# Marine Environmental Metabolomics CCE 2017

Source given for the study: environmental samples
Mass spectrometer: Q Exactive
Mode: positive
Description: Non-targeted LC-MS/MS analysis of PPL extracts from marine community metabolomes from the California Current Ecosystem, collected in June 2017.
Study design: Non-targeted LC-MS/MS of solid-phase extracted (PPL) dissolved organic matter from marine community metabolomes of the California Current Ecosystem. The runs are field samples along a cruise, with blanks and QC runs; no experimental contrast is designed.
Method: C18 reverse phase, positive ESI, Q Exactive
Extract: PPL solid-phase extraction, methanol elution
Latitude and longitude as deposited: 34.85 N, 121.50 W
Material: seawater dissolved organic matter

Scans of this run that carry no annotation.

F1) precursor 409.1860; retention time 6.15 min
Vs (above 70% of base peak): [345.1703; 391.1763; 409.1841]
S (30-70%): [95.0856; 107.0854; 109.0651; 119.0857; 133.1012; 159.1170; 161.0956; 171.1162; 239.1436; 257.1537; 285.1484; 299.1635; 317.1747; 327.1585; 373.1653]

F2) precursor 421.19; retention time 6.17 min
Vs (above 70% of base peak): [421.1840]
S (30-70%): [357.1705; 385.1619; 403.1759]
M (10-30%): [81.0701; 93.0700; 119.0856; 145.1013; 157.1014; 159.1173; 161.0960; 173.0963; 239.1439; 297.1477; 311.1637; 329.1744; 339.1594; 375.1800]

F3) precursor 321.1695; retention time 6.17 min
Vs (above 70% of base peak): [321.1689]
S (30-70%): [257.1538; 275.1640; 303.1586]
M (10-30%): [145.1013; 157.1015; 159.1168; 171.1169; 173.0964; 173.1329; 201.1268; 215.1430; 229.1225; 243.1377; 261.1492; 275.1279; 285.1485; 303.1227]

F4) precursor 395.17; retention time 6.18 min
Vs (above 70% of base peak): [331.1537; 377.1564; 395.1668]
S (30-70%): [95.0492; 119.0856; 135.0802; 243.1382; 271.1324; 285.1483; 303.1582; 313.1427; 313.1790; 349.1651; 359.1488; 359.1872]
M (10-30%): [107.0854; 109.0647; 157.1015]

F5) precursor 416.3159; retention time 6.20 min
Vs (above 70% of base peak): [416.3158]
M (10-30%): [186.1279; 226.1594]
W (below 10%): [107.0856; 149.0962; 160.1123; 184.1118; 188.1436; 200.1433; 212.1432; 214.1589; 215.1672; 228.1742; 318.2793; 345.1696; 363.1816; 380.2953; 398.3068]

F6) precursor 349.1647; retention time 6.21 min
Vs (above 70% of base peak): [349.1634]
S (30-70%): [285.1485; 303.1587; 331.1539]
M (10-30%): [119.0856; 145.1015; 157.1017; 159.1170; 171.1168; 239.1438; 243.1378; 257.1537; 267.1381; 271.1331; 285.1842; 289.1434; 313.1432; 331.1917]

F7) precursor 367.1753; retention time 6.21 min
Vs (above 70% of base peak): [303.1584; 331.1537; 349.1653; 367.1736]
S (30-70%): [109.0651; 117.0909; 119.0859; 123.0803; 157.1013; 159.1173; 229.1228; 243.1379; 257.1536; 275.1634; 285.1485; 321.1703; 331.1908; 332.1873]

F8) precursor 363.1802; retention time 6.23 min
Vs (above 70% of base peak): [363.1796]
S (30-70%): [299.1639; 345.1704]
M (10-30%): [119.0857; 145.1011; 157.1016; 171.1168; 253.1591; 257.1543; 271.1339; 271.1685; 281.1534; 285.1486; 299.1275; 317.1386; 317.1752; 327.1589; 345.1332]

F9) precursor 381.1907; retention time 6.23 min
Vs (above 70% of base peak): [345.1702; 381.1893]
S (30-70%): [105.0700; 119.0856; 171.1169; 215.1079; 243.1382; 271.1327; 271.1678; 299.1279; 299.1637; 317.1385; 317.1751; 327.1594; 335.1483; 345.1337; 363.1435; 363.1817]

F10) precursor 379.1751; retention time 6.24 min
Vs (above 70% of base peak): [379.1735]
S (30-70%): [297.1480; 315.1587; 333.1683; 343.1541; 361.1648]
M (10-30%): [105.0700; 107.0854; 157.1010; 171.1169; 199.1117; 255.1379; 269.1537; 273.1487; 287.1638; 301.1435; 319.1543; 325.1432]

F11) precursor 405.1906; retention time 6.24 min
Vs (above 70% of base peak): [405.1900]
S (30-70%): [387.1816]
M (10-30%): [93.0697; 107.0856; 119.0853; 123.0805; 133.1010; 135.0804; 145.1011; 183.1172; 209.1328; 223.1488; 295.1685; 323.1644; 341.1750; 359.1873; 369.1698; 387.1331]

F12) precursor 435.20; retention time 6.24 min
Vs (above 70% of base peak): [353.1745; 371.1869; 399.1815; 417.1954]
S (30-70%): [107.0856; 109.0651; 119.0857; 121.1014; 133.1015; 135.0806; 157.1014; 161.0963; 199.1118; 213.1274; 283.1688; 311.1647; 371.1464; 417.1520]

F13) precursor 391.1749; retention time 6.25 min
Vs (above 70% of base peak): [149.0236; 391.1744]
M (10-30%): [107.0857; 157.1017; 281.1537; 285.1484; 299.1639; 309.1487; 327.1588; 345.1699; 355.1543; 373.1631; 373.2103]
W (below 10%): [167.0335; 171.1172; 225.1276; 313.1429; 355.1919]

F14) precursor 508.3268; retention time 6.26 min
Vs (above 70% of base peak): [110.0965; 490.3172]
S (30-70%): [136.1122; 246.1854]
M (10-30%): [162.1277; 262.2164; 290.2113; 410.3053; 434.3264; 472.3064]
W (below 10%): [93.0700; 120.0809; 121.0886; 122.0964; 134.0965; 135.1042; 160.1123; 202.1591]

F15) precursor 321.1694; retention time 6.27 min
Vs (above 70% of base peak): [321.1692]
S (30-70%): [257.1537; 275.1642; 285.1485; 303.1588]
M (10-30%): [119.0858; 145.1012; 159.1169; 171.1169; 175.1114; 187.1123; 201.1273; 215.1432; 243.1381; 257.1165; 261.1487; 275.1282; 303.1225]

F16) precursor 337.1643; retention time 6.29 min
Vs (above 70% of base peak): [319.1537; 337.1636]
S (30-70%): [231.1382; 245.1540; 255.1384; 273.1486; 291.1591; 301.1429]
M (10-30%): [119.0857; 121.1012; 145.1012; 157.1014; 159.1172; 171.1167; 185.1326; 213.1278; 227.1428; 259.1331]

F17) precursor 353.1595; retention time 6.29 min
Vs (above 70% of base peak): [289.1438; 307.1539; 335.1485; 353.1567]
S (30-70%): [107.0856; 119.0858; 133.1015; 159.1170; 187.1119; 205.1229; 229.1224; 243.1382; 247.1332; 271.1331; 289.1796; 317.1382; 317.1750; 335.1850]

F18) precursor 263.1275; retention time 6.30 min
Vs (above 70% of base peak): [151.0755; 217.1226]
S (30-70%): [121.0649; 189.1275; 235.1329; 263.1271]
M (10-30%): [83.0494; 105.0700; 119.0857; 133.0650; 133.1014; 135.0805; 147.1169; 161.1326; 171.1168; 175.1119; 193.1222; 199.1117]

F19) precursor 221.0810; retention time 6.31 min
Vs (above 70% of base peak): [179.0704]
M (10-30%): [221.0815]
W (below 10%): [105.0699; 119.0856; 123.0805; 133.1013; 147.0804; 151.0755; 161.0963; 175.0755; 175.1116; 193.0859; 203.0702; 203.1056]

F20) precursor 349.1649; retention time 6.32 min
Vs (above 70% of base peak): [349.1636]
S (30-70%): [285.1483; 303.1590; 331.1541]
M (10-30%): [107.0855; 109.0649; 145.1014; 157.1014; 171.1170; 229.1225; 239.1434; 243.1380; 257.1538; 267.1378; 285.1841; 313.1429; 313.1796; 331.1906]

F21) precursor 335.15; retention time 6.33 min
Vs (above 70% of base peak): [335.1472]
S (30-70%): [271.1326; 271.1689; 289.1434; 299.1637; 317.1380; 317.1748]
M (10-30%): [107.0855; 119.0856; 145.1013; 159.1169; 171.1169; 173.0963; 187.1119; 215.1070; 229.1223; 243.1378; 299.1272]

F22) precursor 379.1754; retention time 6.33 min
Vs (above 70% of base peak): [379.1740]
M (10-30%): [297.1479; 315.1591; 333.1698; 343.1548; 361.1656]
W (below 10%): [107.0857; 119.0857; 145.1013; 157.1015; 159.1168; 171.1171; 255.1379; 269.1539; 273.1487; 287.1643; 325.1435; 361.2402]

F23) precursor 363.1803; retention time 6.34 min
Vs (above 70% of base peak): [363.1794]
S (30-70%): [345.1703]
M (10-30%): [157.1014; 161.0966; 171.1171; 239.1430; 253.1587; 257.1529; 271.1690; 281.1534; 285.1484; 299.1277; 299.1639; 303.1591; 317.1380; 317.1751; 327.1590; 345.1323]

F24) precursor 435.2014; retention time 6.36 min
Vs (above 70% of base peak): [435.2039]
S (30-70%): [399.1801; 417.1908]
M (10-30%): [93.0699; 95.0856; 107.0855; 119.0856; 123.0805; 131.1181; 133.1015; 145.1011; 161.0961; 171.1168; 173.0965; 325.1789; 353.1747; 371.1861; 389.2029]

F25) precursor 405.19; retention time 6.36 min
Vs (above 70% of base peak): [405.1895]
M (10-30%): [157.1016; 161.0959; 295.1692; 323.1642; 341.1752; 359.1871; 369.1702; 387.1336; 387.1819]
W (below 10%): [93.0701; 95.0857; 107.0857; 119.0860; 133.1014; 159.1172; 183.1174; 281.1528]

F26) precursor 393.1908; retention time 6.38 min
Vs (above 70% of base peak): [393.1903]
S (30-70%): [311.1639; 329.1747; 357.1698; 375.1368; 375.1829]
M (10-30%): [95.0858; 107.0857; 109.0647; 157.1012; 255.1381; 283.1329; 283.1687; 301.1432; 329.1383; 339.1598; 347.1479; 347.1855]

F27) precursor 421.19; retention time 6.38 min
Vs (above 70% of base peak): [357.1679; 403.1700]
S (30-70%): [93.0700; 107.0857; 133.1013; 161.0959; 173.0961; 293.1543; 297.1466; 311.1614; 315.1602; 329.1725; 339.1571; 339.1953; 343.1526; 375.1785; 385.1609; 385.2079]

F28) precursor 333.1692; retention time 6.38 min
Vs (above 70% of base peak): [333.1690]
S (30-70%): [315.1586]
M (10-30%): [107.0855; 143.0855; 145.1013; 157.1011; 171.1169; 185.1324; 187.1120; 199.1119; 227.1432; 241.1598; 269.1534; 273.1485; 287.1280; 287.1639; 297.1481; 315.1220]

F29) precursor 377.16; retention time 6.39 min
Vs (above 70% of base peak): [377.1576]
S (30-70%): [359.1487]
M (10-30%): [107.0856; 119.0857; 145.1013; 171.1169; 199.1113; 225.1281; 285.1482; 295.1692; 299.1005; 313.1427; 313.1797; 331.1545; 331.1915; 341.1382; 341.1758; 359.1863]

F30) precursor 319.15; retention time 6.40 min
Vs (above 70% of base peak): [319.1531]
S (30-70%): [273.1488; 301.1436]
M (10-30%): [119.0860; 120.0445; 157.1013; 171.1175; 185.1328; 213.1275; 227.1435; 245.1541; 255.1385; 255.1736; 259.1332; 273.1848; 283.1689; 301.1155; 301.1799]
